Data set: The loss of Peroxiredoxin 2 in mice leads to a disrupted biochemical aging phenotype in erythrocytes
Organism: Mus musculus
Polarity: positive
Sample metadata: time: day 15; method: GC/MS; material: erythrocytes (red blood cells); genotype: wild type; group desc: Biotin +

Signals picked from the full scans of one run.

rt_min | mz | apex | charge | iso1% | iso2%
3.54 | 129.7 | 7.1e4 | - | - | -
3.55 | 155.1 | 1.8e5 | - | - | -
3.55 | 169.5 | 1.7e5 | - | - | -
3.55 | 186.3 | 1.4e5 | - | - | -
3.55 | 133.3 | 9.0e4 | - | - | -
3.55 | 168.7 | 8.4e4 | - | - | -
3.55 | 62.9 | 7.1e4 | - | - | -
3.55 | 78.1 | 2.9e5 | - | - | -
3.55 | 170.1 | 1.9e5 | - | - | -
3.55 | 79.0 | 7.3e4 | - | - | -
3.55 | 64.1 | 2.2e5 | - | - | -
3.55 | 177.0 | 6.6e4 | - | - | -
3.56 | 129.2 | 2.9e5 | - | - | -
3.56 | 53.1 | 2.1e5 | - | - | -
3.56 | 97.1 | 2.0e5 | - | - | -
3.56 | 127.2 | 1.5e5 | - | - | -
3.56 | 112.0 | 1.3e5 | - | - | -
3.56 | 96.2 | 1.3e5 | - | - | -
3.56 | 154.3 | 1.2e5 | - | - | -
3.56 | 82.1 | 1.1e5 | - | - | -
3.56 | 125.8 | 9.3e4 | - | - | -
3.56 | 95.2 | 6.7e4 | - | - | -
3.56 | 81.1 | 6.5e4 | - | - | -
3.56 | 187.7 | 2.1e5 | - | - | -
3.56 | 88.1 | 1.6e5 | - | - | -
3.56 | 82.9 | 1.4e5 | - | - | -
3.56 | 67.0 | 8.5e4 | - | - | -
3.56 | 283.1 | 8.4e4 | - | - | -
3.56 | 265.2 | 6.6e4 | - | - | -
3.57 | 63.2 | 7.2e4 | - | - | -
3.59 | 221.2 | 7.5e4 | - | - | -
3.60 | 84.2 | 8.6e4 | - | - | -
3.61 | 66.0 | 1.0e5 | - | - | -
3.61 | 190.4 | 9.7e4 | - | - | -
3.62 | 119.5 | 1.2e5 | - | - | -
3.62 | 51.1 | 6.8e4 | - | - | -
3.63 | 187.6 | 9.3e4 | - | - | -
3.63 | 105.1 | 3.1e5 | 1 | 12 | -
3.63 | 120.0 | 2.5e5 | 1 | 15 | -
3.63 | 187.0 | 6.7e4 | - | - | -
3.64 | 67.1 | 1.1e5 | - | - | -
3.64 | 104.1 | 6.3e4 | - | - | -
3.64 | 143.2 | 8.0e4 | - | - | -
3.64 | 65.1 | 7.9e4 | - | - | -
3.65 | 63.1 | 1.0e5 | - | - | -
3.65 | 169.7 | 8.2e4 | - | - | -
3.65 | 50.4 | 6.5e4 | - | - | -
3.65 | 65.8 | 6.4e4 | - | - | -
3.65 | 145.2 | 1.5e5 | - | - | -
3.65 | 209.1 | 1.1e5 | - | - | -
3.66 | 56.1 | 2.5e5 | - | - | -
3.66 | 144.9 | 1.9e5 | - | - | -
3.66 | 57.1 | 2.1e5 | - | - | -
3.66 | 54.2 | 1.0e5 | - | - | -
3.67 | 120.4 | 9.6e4 | - | - | -
3.67 | 60.1 | 6.9e4 | - | - | -
3.67 | 100.0 | 1.9e5 | - | - | -
3.67 | 173.3 | 1.8e5 | - | - | -
3.67 | 157.2 | 1.7e5 | - | - | -
3.67 | 102.1 | 1.1e5 | - | - | -
3.67 | 156.1 | 6.8e4 | - | - | -
3.68 | 128.3 | 1.3e5 | - | - | -
3.68 | 101.1 | 8.4e4 | - | - | -
3.68 | 172.8 | 8.1e4 | - | - | -
3.69 | 68.6 | 8.4e4 | - | - | -
3.69 | 120.3 | 9.3e4 | - | - | -
3.70 | 190.2 | 2.1e5 | - | - | -
3.70 | 118.1 | 1.3e5 | - | - | -
3.70 | 253.1 | 1.0e5 | - | - | -
3.70 | 110.0 | 8.6e4 | - | - | -
3.70 | 135.2 | 8.6e4 | - | - | -
3.70 | 275.4 | 8.4e4 | - | - | -
3.70 | 203.9 | 7.0e4 | - | - | -
3.70 | 104.2 | 6.6e4 | - | - | -
3.70 | 119.0 | 3.2e5 | - | - | -
3.70 | 134.0 | 3.2e5 | - | - | -
3.70 | 179.1 | 2.9e5 | - | - | -
3.70 | 206.2 | 2.9e5 | - | - | -
3.70 | 277.6 | 2.8e5 | - | - | -
3.70 | 124.8 | 2.5e5 | - | - | -
3.70 | 103.0 | 2.5e5 | - | - | -
3.70 | 252.1 | 2.3e5 | - | - | -
3.70 | 235.0 | 1.7e5 | - | - | -
3.70 | 248.0 | 1.7e5 | - | - | -
3.70 | 105.1 | 1.5e5 | - | - | -
3.70 | 165.0 | 1.4e5 | - | - | -
3.70 | 203.1 | 1.4e5 | - | - | -
3.70 | 161.0 | 1.1e5 | - | - | -
3.70 | 175.8 | 9.5e4 | - | - | -
3.70 | 111.0 | 8.4e4 | - | - | -
3.70 | 262.5 | 6.7e4 | - | - | -
3.70 | 251.0 | 2.2e5 | - | - | -
3.70 | 125.4 | 1.4e5 | - | - | -
3.70 | 84.2 | 1.2e5 | - | - | -
3.70 | 134.4 | 1.2e5 | - | - | -
3.70 | 95.9 | 1.1e5 | - | - | -
3.70 | 163.1 | 1.1e5 | - | - | -
3.70 | 247.4 | 9.2e4 | - | - | -
3.71 | 96.3 | 7.4e4 | - | - | -
3.71 | 83.1 | 8.4e4 | - | - | -
